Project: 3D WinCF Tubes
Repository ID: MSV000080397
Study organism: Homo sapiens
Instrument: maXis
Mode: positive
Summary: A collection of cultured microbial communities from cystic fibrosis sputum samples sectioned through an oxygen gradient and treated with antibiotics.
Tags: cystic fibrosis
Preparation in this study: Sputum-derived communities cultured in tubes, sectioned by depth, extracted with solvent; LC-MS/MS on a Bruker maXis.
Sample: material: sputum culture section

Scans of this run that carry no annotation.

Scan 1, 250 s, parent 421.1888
strong (>30%): 189.0217 207.0309 225.0412
medium (5-30%): 51.9844 103.0901 105.0695 112.0822 120.0740 125.0296 129.0987 145.0303 147.0103 148.0371 163.0070 169.0714 190.0241 193.0157 195.0287 208.0392 209.0654 223.0673 228.9093 243.0523 243.1453 277.2045 302.0399 305.1031 319.9444

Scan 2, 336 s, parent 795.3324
strong (>30%): 409.1618 410.1651
medium (5-30%): 86.0954 136.0772 162.0482 268.2722 278.9748 288.9195 328.1064 339.2903 358.8875 387.1899 409.2167 411.1637 413.1896 423.1159 426.1512 505.8418 539.0284 541.8427 547.2886 549.2668 607.9565 675.0057 683.6893 693.8466 713.0052 753.9490

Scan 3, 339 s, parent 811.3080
strong (>30%): 425.1354 426.1405
medium (5-30%): 207.9989 427.1340
weak (<5%): 184.0731 409.1687

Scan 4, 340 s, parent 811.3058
strong (>30%): 425.1348 426.1370
medium (5-30%): 86.0972 184.0678 362.2695 410.1741 427.1325
weak (<5%): 109.0950 306.9691 377.2219 450.6893 753.2449

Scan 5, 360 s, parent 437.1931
strong (>30%): 437.1933
medium (5-30%): 119.0611 120.0877 303.1175 307.0317
weak (<5%): 78.0776 100.9997 108.0903 111.0450 119.0827 129.1010 130.9211 135.0863 140.0220 149.0158 158.0621 161.0880 177.0283 179.1452 216.9142 245.1425 258.7244 285.1878 318.2577 341.2336 349.1593 399.3230 425.3390

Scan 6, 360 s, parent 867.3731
strong (>30%): 453.1658
medium (5-30%): 437.1863 453.2256 454.1722 455.1646 605.5472
weak (<5%): 398.0013 456.1754

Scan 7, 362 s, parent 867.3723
strong (>30%): 453.1671 454.1713
medium (5-30%): 437.1892 438.1970 455.1656 456.1702

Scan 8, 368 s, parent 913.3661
strong (>30%): 437.1913 438.1963 499.1632 500.1681
medium (5-30%): 86.0935 148.9697 169.9618 178.8367 225.0580 229.1169 245.8277 255.1493 308.0880 324.9632 415.1981 434.7666 439.2003 440.1925 483.2843 495.1518 496.1437 498.1570 498.8202 499.2633 501.3095 503.1494 507.1077 523.1326

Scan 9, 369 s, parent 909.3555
strong (>30%): 437.1931 438.1968
medium (5-30%): 439.2012 471.1734 491.1309 495.1528 496.1505 499.1625 500.1625
weak (<5%): 116.9857 492.1438 493.3434 497.1518

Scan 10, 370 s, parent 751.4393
strong (>30%): 437.1928 438.1959
medium (5-30%): 101.0717 184.0724 187.1481 217.0899 249.2555 260.0402 277.3138 291.0215 313.7031 335.2242 353.6832 362.2885 366.7440 437.1366 439.1864 440.2124
weak (<5%): 182.9702 204.0929 215.0708 274.9157 305.1086 354.3976 462.2025 591.0676 606.5629 677.0057

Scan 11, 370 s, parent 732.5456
strong (>30%): 117.0881 175.1305 184.0704
medium (5-30%): 119.0849 135.0784 157.1313 177.1103 184.1687 186.0728 215.1465 233.1799 280.2644 281.0037 302.2473 309.2336 313.3158 317.3010 318.1833 318.2932 349.2559 423.1812 437.1979 438.1902 438.2303 439.2046 447.8242 571.0660 589.5124

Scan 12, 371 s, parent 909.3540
strong (>30%): 437.1927
medium (5-30%): 153.9999 184.0770 205.0852 217.1279 323.0632 338.1963 339.2902 351.9693 394.9970 415.2164 419.2443 438.1976 439.1976 440.9268 468.2866 491.7375 492.1319 495.1694 497.2829 498.1811 499.1649 534.9285 605.0778 623.7120 670.8904 714.9384 907.5101

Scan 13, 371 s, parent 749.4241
strong (>30%): 437.1922 438.1977
medium (5-30%): 119.0840 132.0768 135.0786 140.9692 146.9796 184.0700 191.0736 193.2008 195.0037 218.1074 250.9342 325.2965 335.2199 336.2287 339.2133 342.3104 361.2864 378.0137 412.0428 417.2279 437.2560 468.0285 605.5452 607.5849 645.3682 732.5375

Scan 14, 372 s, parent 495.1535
strong (>30%): 437.1945
medium (5-30%): 79.0502 87.0442 124.9984 136.0679 166.9303 184.0713 186.0826 189.9185 238.8497 283.0567 288.0449 303.1187 312.1346 313.7874 339.2315 341.0265 352.9470 414.2528 420.3602 431.4322 438.1979 438.5132 439.2054 462.4802 492.4650
weak (<5%): 220.9348 352.0103

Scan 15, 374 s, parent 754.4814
strong (>30%): 437.1911 438.1951
medium (5-30%): 94.0725 135.0011 146.9796 175.0321 184.0697 184.1121 191.1808 204.0815 229.1651 279.1042 337.9076 344.3288 348.0533 358.7594 365.0216 434.7501 437.4567 439.2588 559.1407 572.0609 577.0782 579.5258 614.5616 627.1875 695.4759 712.3789

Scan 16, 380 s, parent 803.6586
strong (>30%): 184.0729
medium (5-30%): 111.1099 135.0079 156.9568 161.9545 174.8766 175.7874 186.0808 203.0575 204.0967 228.1189 256.1281 264.2757 287.1279 295.0059 305.0459 323.1631 326.2077 329.2017 368.1499 369.1804 392.9333 437.1914 438.1801 455.1098 520.7753 535.0018 713.9658

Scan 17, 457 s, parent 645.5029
strong (>30%): 345.2368 346.2397
medium (5-30%): 84.0784 95.0836 105.9741 115.1205 163.0112 177.1097 184.0726 185.0736 195.0426 206.8797 226.0462 247.0573 247.2073 267.2670 281.9843 334.2489 342.2108 345.2960 347.2184 379.1781 453.5043 464.9803 481.3504 488.3054 575.3463 643.5315

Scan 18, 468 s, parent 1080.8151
strong (>30%): 782.5682 783.5657
medium (5-30%): 161.1158 175.1254 184.0659 321.2410 322.2314 343.2068 380.3596 530.1901 560.3731 634.8473 657.4229 666.6035 723.4971 754.7135 761.5168 780.5614 780.6373 781.5543 781.6241 782.4600 782.6965 784.5751 788.3485 840.6541 930.3362
weak (<5%): 645.2170

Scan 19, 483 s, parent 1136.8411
strong (>30%): 782.5648 783.5710
medium (5-30%): 117.0889 216.9375 233.1696 519.3973 562.0209 565.4758 632.6478 633.6404 639.4581 650.6104 666.6185 667.4964 695.4809 723.4894 742.9579 758.5734 761.5108 768.5870 780.5548 781.6062 782.6496 784.5821 789.5037 803.2924 805.4742 891.4669

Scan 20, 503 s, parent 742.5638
strong (>30%): 184.0721 603.5338 604.5369 605.5488
medium (5-30%): 86.0982 98.9803 111.1122 113.1287 119.0894 134.8996 136.1353 146.9811 155.0057 164.0093 169.0665 186.0784 267.1536 308.2861 411.2407 413.2576 414.3101 479.3251 561.5176 577.5521 601.5146 603.6613 606.5557 683.4894

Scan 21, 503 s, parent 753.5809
strong (>30%): 146.9809 184.0717 362.2764 697.4852
medium (5-30%): 86.0977 95.0740 109.0308 115.1142 120.9667 149.0233 185.0755 196.2440 198.9685 204.0871 339.2905 361.2689 390.3198 496.4280 551.5069 565.5239 570.5145 573.4812 574.4889 613.5558 694.5110 695.5175 749.6376 753.5874

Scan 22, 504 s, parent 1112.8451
strong (>30%): 782.5648 783.5683
medium (5-30%): 86.0972 369.2457 521.1342 522.4193 582.9670 600.5001 619.5096 626.3314 723.4862 724.4900 736.1201 756.5564 757.5723 780.5471 781.6110 782.7047 782.8882 783.6727 785.5767 785.5977 786.4910 808.5779 816.5874 851.6927 860.5218 1091.6403

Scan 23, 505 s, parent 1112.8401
strong (>30%): 782.5664 784.5733
medium (5-30%): 86.0898 317.0531 456.2430 497.3650 564.4836 574.4738 618.5152 623.6078 636.3153 648.9028 668.6474 723.4883 756.5406 756.6068 757.5739 759.5812 781.5313 781.6226 783.5699 783.6407 783.6890 785.6091 788.6606 812.5759 817.6837 1072.5720

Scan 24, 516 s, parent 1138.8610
strong (>30%): 782.5720 783.5681
medium (5-30%): 146.9824 184.0755 353.2617 503.1148 532.3628 562.2532 563.5031 577.5076 723.4961 725.7438 739.4961 742.5751 749.5358 756.5392 760.5779 780.5497 782.6717 782.7228 784.5748 808.5878 809.5773 824.5209 941.4239 1039.5845 1105.0950 1136.5190

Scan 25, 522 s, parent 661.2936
strong (>30%): 659.2880
medium (5-30%): 106.0909 121.0257 183.8318 184.0698 193.0435 209.1535 252.2580 292.2439 317.2446 335.2202 337.1519 339.0306 391.1606 551.3200 551.3587 585.2546 591.5806 607.3755 658.2695 661.2918
weak (<5%): 108.0904 120.1133 312.3001 314.2831 324.1900 551.9025 584.2399

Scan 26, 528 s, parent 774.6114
strong (>30%): 184.0729
medium (5-30%): 124.9972 185.0734 264.2672 631.5616 633.5796
weak (<5%): 123.1144 252.2746 265.2530 339.3016 565.0513 772.6177

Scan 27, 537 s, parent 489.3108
strong (>30%): 489.3100
medium (5-30%): 101.0676 123.1098 124.0335 142.0119 148.0467 172.0387 184.0688 186.1405 192.0612 194.1911 200.0519 201.0457 208.1310 253.2254 307.1117 318.1441 344.2622 363.1666 370.3463 376.2686 389.3204 391.3470 486.2690 487.2953 487.3962
weak (<5%): 370.3195 388.3131

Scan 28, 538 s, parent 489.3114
strong (>30%): 489.3139
medium (5-30%): 101.0677 110.0668 122.1039 123.0812 124.0800 140.0667 141.0707 148.0371 162.0380 187.1454 189.0620 195.0092 202.0532 206.1912 240.2619 249.0735 250.1727 265.1458 284.1815 307.0979 346.1607 388.3250 401.1762 417.2238 419.2442 433.2757 469.3454

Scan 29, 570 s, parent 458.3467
strong (>30%): 137.0598 141.0529 181.0468
medium (5-30%): 58.0513 79.0537 81.0672 105.0776 107.0461 109.0622 141.1274 153.0549 154.0587 157.0502 163.1203 171.0646 182.0535 199.0552 255.1238 269.2171 277.1681 300.2565 305.2822 310.2551 313.2525 383.3077 394.2547 455.3178 456.3576

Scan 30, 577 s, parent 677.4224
strong (>30%): 677.4227
medium (5-30%): 227.1324 233.1151 236.0959 254.2643 279.0841 297.0983 348.1536 367.2560 393.1501 447.2861 485.4501 487.4932 495.2699 503.0693 505.2764 506.3115 533.4290 537.4849 548.3914 551.3270 561.3394 565.3079 573.4074 607.3860 617.4008 618.4064 663.4534
